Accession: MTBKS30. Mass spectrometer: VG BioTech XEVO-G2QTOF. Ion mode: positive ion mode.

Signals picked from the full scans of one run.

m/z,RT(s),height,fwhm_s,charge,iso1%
157.049,226,6.2e2,3,-,-
1014.930,226,5.2e2,1,-,-
809.340,226,4.6e2,1,-,-
85.029,226,1.5e3,3,-,-
277.092,226,1.5e3,4,1,23
806.405,226,1.0e3,3,1,53
391.123,226,1.0e3,2,-,-
193.050,226,9.0e2,2,-,-
808.851,226,8.7e2,3,2,56
921.429,226,8.0e2,1,1,67
800.363,226,7.6e2,2,2,72
211.132,226,6.9e2,1,-,-
1237.476,226,5.8e2,2,-,-
1211.526,226,5.2e2,1,-,-
438.232,226,5.2e2,1,1,36
558.248,226,5.4e2,2,-,-
199.060,226,5.4e2,3,-,-
109.028,226,5.1e2,3,-,-
1013.427,226,1.6e3,2,2,68
414.163,226,1.1e3,3,-,-
215.128,226,8.3e2,3,-,-
818.337,226,7.7e2,1,-,-
1211.024,226,7.3e2,2,-,-
225.149,226,6.7e2,5,-,-
73.029,226,6.1e2,1,-,-
567.176,226,5.3e2,1,-,-
1210.024,226,5.2e2,1,-,-
807.399,226,4.8e2,0,-,-
808.350,227,1.3e3,3,-,-
827.334,227,1.2e3,3,-,-
217.072,227,1.0e3,4,-,-
611.260,227,8.0e2,3,-,-
501.092,227,7.6e2,3,-,-
260.085,227,7.6e2,4,-,-
815.835,227,7.5e2,3,-,-
1012.939,227,5.5e2,1,-,-
325.118,227,5.3e2,2,-,-
1211.506,227,4.9e2,1,1,70
406.174,227,4.8e2,0,-,-
245.139,227,1.3e3,3,1,15
690.296,227,1.2e3,1,-,-
657.331,227,8.0e2,2,1,19
621.243,227,7.5e2,3,-,-
503.089,227,6.3e2,3,-,-
1014.918,227,6.1e2,1,-,-
815.828,227,8.1e2,1,-,-
491.215,227,7.2e2,3,-,-
155.106,227,6.9e2,3,-,-
603.269,227,1.2e3,3,-,-
659.278,227,1.1e3,2,-,-
690.288,227,1.0e3,3,-,-
266.095,227,9.3e2,3,-,-
449.103,227,6.6e2,1,-,-
559.186,227,5.1e2,2,-,-
821.328,227,4.8e2,2,1,30
808.843,227,9.3e2,1,-,-
1210.514,227,8.6e2,2,-,-
227.166,227,4.6e2,1,-,-
689.268,227,1.2e3,1,-,-
1013.920,227,9.4e2,1,-,-
806.394,227,8.5e2,1,-,-
1236.478,227,8.4e2,2,-,-
396.190,227,7.2e2,1,-,-
620.756,227,5.5e2,1,-,-
1012.919,227,7.9e2,2,-,-
817.855,227,6.0e2,1,-,-
211.135,227,6.0e2,1,-,-
481.191,227,4.8e2,1,-,-
620.746,228,9.0e2,1,-,-
422.150,228,5.9e2,2,-,-
934.261,228,6.9e2,1,-,-
843.306,228,6.6e2,2,-,-
325.114,228,6.6e2,1,-,-
1236.465,228,6.0e2,1,-,-
296.100,228,7.1e2,1,-,-
1013.409,228,6.2e2,1,-,-
339.103,228,4.6e2,1,-,-
523.194,228,7.5e2,4,-,-
414.222,228,4.9e2,2,-,-
449.109,228,1.1e3,5,-,-
296.108,228,8.4e2,1,-,-
406.174,228,4.9e2,1,-,-
806.396,228,5.2e2,1,-,-
365.138,228,5.1e2,1,-,-
491.208,228,4.8e2,1,-,-
219.175,228,7.0e2,3,-,-
457.163,229,4.8e2,1,-,-
339.107,229,4.8e2,1,-,-
933.286,229,5.2e2,1,1,40
620.256,229,5.2e2,0,-,-
654.254,229,6.3e2,3,1,33
205.086,229,7.5e2,3,-,-
401.159,229,1.6e3,3,1,23
201.164,229,6.2e2,3,-,-
402.158,229,5.6e2,2,-,-
195.102,229,4.7e2,1,-,-
963.281,229,7.6e2,2,-,-
608.286,229,1.6e3,2,-,-
592.288,230,6.7e2,2,-,-
449.103,230,5.9e2,1,-,-
360.173,230,5.9e2,3,-,-
934.265,230,4.7e2,2,-,-
413.218,230,7.1e2,1,-,-
265.106,230,8.4e2,2,1,17
339.109,230,5.0e2,2,-,-
592.306,230,5.5e2,1,1,47
284.129,230,4.6e2,1,-,-
177.058,230,8.5e2,1,-,-
417.164,231,5.4e2,1,-,-
158.961,231,1.3e3,5,-,-
592.295,231,9.5e2,1,-,-
135.115,231,7.7e2,1,-,-
568.189,231,5.4e2,2,-,-
434.139,231,5.1e2,1,-,-
251.129,231,7.0e2,1,-,-
608.285,232,8.0e2,1,-,-
135.117,232,6.5e2,3,-,-
163.112,232,6.1e2,2,-,-
177.055,232,9.3e2,3,1,22
503.186,232,5.1e2,1,-,-
224.164,232,6.1e2,1,-,-
1018.479,232,5.4e2,1,-,-
403.111,232,5.2e2,1,-,-
133.101,232,4.6e2,2,-,-
648.213,232,7.9e2,2,-,-
251.126,232,5.9e2,1,-,-
139.076,232,4.6e2,2,-,-
181.122,232,5.4e2,2,-,-
233.118,233,1.2e3,3,-,-
453.268,233,8.1e2,1,-,-
1018.466,233,7.1e2,2,1,57
209.153,233,6.3e2,4,-,-
189.127,233,5.8e2,2,-,-
607.276,233,1.2e3,2,-,-
175.075,233,1.1e3,2,-,-
325.143,233,9.5e2,2,-,-
387.201,233,8.0e2,3,-,-
191.143,233,5.3e2,2,-,-
139.110,233,4.8e2,2,-,-
123.080,233,9.4e2,2,1,15
343.153,233,5.4e2,2,-,-
626.295,233,5.1e2,2,-,-
649.125,233,5.4e2,1,-,-
608.280,234,7.5e2,1,-,-
471.123,234,5.1e2,4,-,-
1234.449,234,5.6e2,1,-,-
612.107,234,4.9e2,2,-,-
471.130,234,7.5e2,1,-,-
1222.293,234,5.2e2,1,-,-
129.054,234,5.1e2,1,-,-
590.279,234,5.0e2,5,-,-
182.081,234,9.7e2,2,-,-
1221.336,234,7.5e2,1,1,73
1275.244,235,6.1e2,1,-,-
309.115,235,5.9e2,1,-,-
309.119,235,6.8e2,2,-,-
295.105,235,5.6e2,1,-,-
1274.225,235,4.9e2,1,1,105
434.153,235,4.6e2,1,-,-
1221.313,235,1.1e3,3,1,54
450.108,235,1.2e3,2,-,-
302.040,236,5.1e2,1,-,-
450.114,236,1.2e3,1,1,24
468.112,236,5.5e2,2,-,-
129.054,236,5.4e2,1,-,-
649.115,236,6.1e2,5,-,-
417.156,236,4.8e2,1,-,-
227.164,236,7.0e2,1,-,-
315.139,237,6.6e2,1,-,-
363.144,237,1.2e3,3,-,-
370.244,237,7.6e2,3,-,-
163.132,237,7.2e2,3,-,-
191.144,237,5.9e2,1,-,-
476.193,237,9.5e2,3,1,18
624.275,237,5.8e2,2,-,-
579.210,238,6.6e2,1,-,-
599.216,238,9.4e2,1,-,-
130.966,238,4.6e2,2,-,-
329.249,238,7.4e2,2,-,-
522.211,238,1.0e3,2,1,33
443.315,238,7.7e2,2,-,-
185.081,238,9.1e2,4,-,-
606.273,239,7.3e2,4,-,-
315.139,239,5.0e2,1,-,-
407.295,239,1.0e3,3,-,-
785.436,239,7.5e2,2,-,-
387.200,239,5.7e2,2,-,-
167.070,239,5.2e2,4,-,-
139.075,239,7.9e2,3,-,-
339.108,239,8.5e2,3,-,-
504.197,239,6.1e2,2,-,-
605.366,239,4.8e2,1,-,-
503.189,239,8.4e2,2,-,-
624.284,239,7.5e2,2,-,-
605.356,239,5.2e2,1,-,-
301.039,239,4.9e2,1,-,-
311.127,239,4.8e2,1,-,-
569.243,239,1.0e3,3,-,-
321.145,239,7.5e2,2,-,-
503.198,240,6.2e2,2,-,-
182.081,240,8.1e2,2,-,-
476.232,240,9.4e2,1,-,-
206.081,240,6.4e2,2,-,-
405.126,240,5.4e2,1,-,-
613.160,240,5.2e2,2,-,-
624.292,240,5.7e2,1,-,-
169.086,240,1.6e3,3,-,-
344.149,240,5.9e2,1,-,-
453.263,240,5.4e2,2,-,-
476.226,241,1.1e3,3,-,-
608.274,241,4.8e2,2,-,-
579.206,241,9.0e2,3,-,-
570.242,241,4.9e2,1,-,-
579.215,241,9.0e2,1,-,-
435.165,241,5.4e2,1,-,-
476.233,241,8.1e2,1,-,-
249.112,241,9.1e2,2,1,28
569.253,242,4.8e2,2,-,-
435.162,242,4.8e2,0,-,-
752.324,243,9.8e2,1,1,63
339.108,243,9.5e2,3,-,-
752.334,243,1.4e3,2,-,-
467.234,244,6.8e2,1,-,-
158.961,244,1.3e3,12,-,-
182.190,245,1.1e3,4,-,-
130.965,245,4.9e2,1,-,-
411.326,245,1.2e3,2,1,25
753.437,245,7.1e2,1,-,-
304.051,245,5.3e2,1,-,-
173.132,245,6.7e2,4,-,-
612.170,245,4.8e2,2,-,-
505.252,245,4.7e2,2,-,-
395.332,245,9.8e2,2,-,-
123.117,245,4.8e2,2,-,-
377.321,245,1.3e3,3,1,33
329.247,245,1.2e3,2,-,-
137.096,245,8.5e2,3,-,-
603.347,245,8.1e2,1,-,-
476.190,245,1.2e3,3,-,-
413.340,245,1.2e3,1,1,25
395.330,245,1.1e3,2,1,42
753.447,245,8.7e2,3,-,-
434.272,245,6.2e2,1,-,-
755.361,245,6.0e2,2,-,-
754.439,245,5.3e2,2,-,-
311.237,245,1.3e3,2,1,24
375.306,245,6.7e2,1,-,-
597.175,246,1.4e3,3,-,-
393.316,246,8.0e2,2,-,-
754.343,246,1.5e3,3,1,44
555.372,246,9.6e2,1,-,-
573.378,246,8.6e2,3,-,-
253.144,246,1.0e3,2,-,-
621.363,246,8.9e2,2,1,29
235.134,246,5.8e2,2,-,-
429.336,246,5.5e2,2,-,-
592.394,246,5.5e2,2,-,-
753.336,246,1.4e3,1,-,-
423.289,246,8.0e2,2,-,-
434.277,246,6.5e2,1,-,-
441.301,246,1.2e3,2,-,-
372.209,246,6.5e2,3,-,-
327.234,246,6.5e2,1,-,-
755.331,246,6.0e2,1,-,-
211.133,246,4.8e2,3,-,-
459.312,246,4.8e2,1,-,-
753.327,246,1.6e3,3,-,-
433.109,246,4.7e2,2,-,-
755.349,246,6.3e2,1,-,-
783.417,246,4.7e2,3,-,-
189.128,247,5.4e2,2,-,-
207.138,247,1.2e3,4,-,-
933.264,247,8.2e2,2,-,-
591.389,247,8.1e2,1,-,-
133.102,247,6.7e2,7,-,-
753.436,247,6.4e2,0,-,-
225.149,247,1.2e3,4,-,-
465.109,247,6.9e2,1,-,-
195.066,247,5.1e2,4,-,-
215.108,247,6.3e2,1,-,-
754.319,248,4.9e2,1,-,-
205.122,248,6.0e2,3,-,-
251.128,248,5.6e2,3,-,-
233.116,248,6.3e2,2,-,-
371.212,248,7.3e2,1,-,-
933.272,248,6.3e2,1,-,-
193.161,248,6.3e2,0,-,-
303.057,248,6.0e2,1,-,-
339.109,248,1.0e3,4,-,-
193.159,249,8.6e2,3,-,-
319.190,249,5.3e2,1,-,-
314.139,249,9.7e2,3,-,-
592.294,249,8.3e2,3,-,-
237.186,249,4.6e2,2,-,-
213.186,249,8.0e2,3,-,-
590.279,249,4.8e2,4,-,-
197.117,249,8.0e2,4,-,-
422.193,250,5.5e2,1,1,24
625.278,250,6.2e2,2,-,-
419.192,250,5.3e2,4,1,32
110.020,250,5.2e2,3,-,-
588.265,251,5.8e2,0,-,-
309.118,252,5.4e2,4,-,-
372.207,252,4.8e2,2,-,-
633.113,252,4.8e2,1,-,-
624.293,252,4.6e2,1,-,-
459.307,253,7.0e2,1,-,-
624.288,253,7.8e2,2,-,-
442.264,253,5.5e2,1,-,-
609.306,253,4.7e2,1,-,-
611.160,253,4.8e2,1,-,-
130.965,254,4.7e2,2,-,-
435.163,254,1.2e3,2,-,-
145.050,254,5.0e2,2,-,-
414.234,254,1.1e3,2,-,-
519.261,254,5.0e2,3,-,-
442.265,254,7.3e2,1,-,-
169.085,254,6.0e2,5,-,-
295.104,254,5.7e2,2,-,-
501.243,255,4.8e2,1,-,-
325.112,255,5.3e2,1,-,-
627.188,255,5.9e2,1,-,-
480.125,255,5.2e2,1,1,34
414.241,255,5.1e2,1,-,-
435.165,255,5.1e2,1,-,-
303.050,255,4.9e2,3,-,-
590.279,255,1.3e3,3,-,-
459.311,255,1.4e3,3,-,-
783.439,255,5.1e2,1,-,-
610.292,256,6.2e2,1,-,-
765.405,256,4.6e2,2,-,-
783.419,256,1.1e3,2,1,53
109.101,256,5.0e2,4,-,-
586.343,256,5.0e2,1,-,-
665.212,256,9.9e2,1,-,-
622.371,256,9.9e2,3,-,-
605.360,256,5.4e2,2,-,-
387.203,256,5.1e2,2,-,-
593.298,256,1.5e3,3,-,-
309.223,256,1.1e3,2,-,-
783.411,256,1.0e3,2,-,-
207.138,256,8.2e2,5,-,-
1201.455,256,7.2e2,2,-,-
455.277,256,5.1e2,2,-,-
345.242,256,1.6e3,2,1,25
424.287,256,9.2e2,2,-,-
503.260,256,7.8e2,1,-,-
225.150,256,6.0e2,1,-,-
639.373,256,4.8e2,2,-,-
211.169,256,1.2e3,2,-,-
585.339,256,1.2e3,1,-,-
193.158,256,7.4e2,3,-,-
251.179,256,6.1e2,2,-,-
424.296,256,9.6e2,3,-,-
406.279,256,5.5e2,2,-,-
186.085,256,5.3e2,2,-,-
506.266,256,5.2e2,2,-,-
506.273,256,6.6e2,1,-,-
479.125,256,5.4e2,1,-,-
373.223,257,1.6e3,2,-,-
437.271,257,7.2e2,2,1,36
299.238,257,5.0e2,2,-,-
585.345,257,1.1e3,0,-,-
565.204,257,6.2e2,2,-,-
565.212,257,7.1e2,1,-,-
951.273,257,5.9e2,1,-,-
225.149,257,5.6e2,3,-,-
528.222,257,5.5e2,2,-,-
547.205,257,5.4e2,3,-,-
510.214,258,6.5e2,2,-,-
207.065,258,4.8e2,2,-,-
594.286,258,4.7e2,1,-,-
741.408,258,8.9e2,2,1,45
151.111,258,8.4e2,3,-,-
373.213,258,5.8e2,1,-,-
950.248,258,8.6e2,1,1,25
565.202,258,7.0e2,1,-,-
593.294,258,1.2e3,2,1,50
406.201,258,5.5e2,2,-,-
858.387,258,4.9e2,1,-,-
1121.497,258,4.8e2,2,1,69
453.269,259,5.3e2,1,-,-
254.154,259,1.2e3,4,-,-
467.245,259,7.0e2,3,-,-
621.354,259,5.6e2,1,-,-
485.253,259,9.9e2,2,-,-
435.253,259,9.7e2,2,1,27
471.275,259,4.6e2,2,-,-
267.174,259,8.8e2,2,-,-
285.185,259,8.1e2,1,-,-
303.123,259,7.4e2,3,-,-
401.160,259,1.1e3,3,-,-
593.305,260,7.1e2,1,-,-
526.204,260,5.4e2,2,-,-
467.239,260,5.3e2,2,-,-
453.260,260,9.4e2,2,-,-
595.168,260,9.4e2,2,-,-
607.274,260,7.9e2,3,-,-
485.259,260,5.9e2,1,-,-
267.168,260,4.7e2,1,-,-
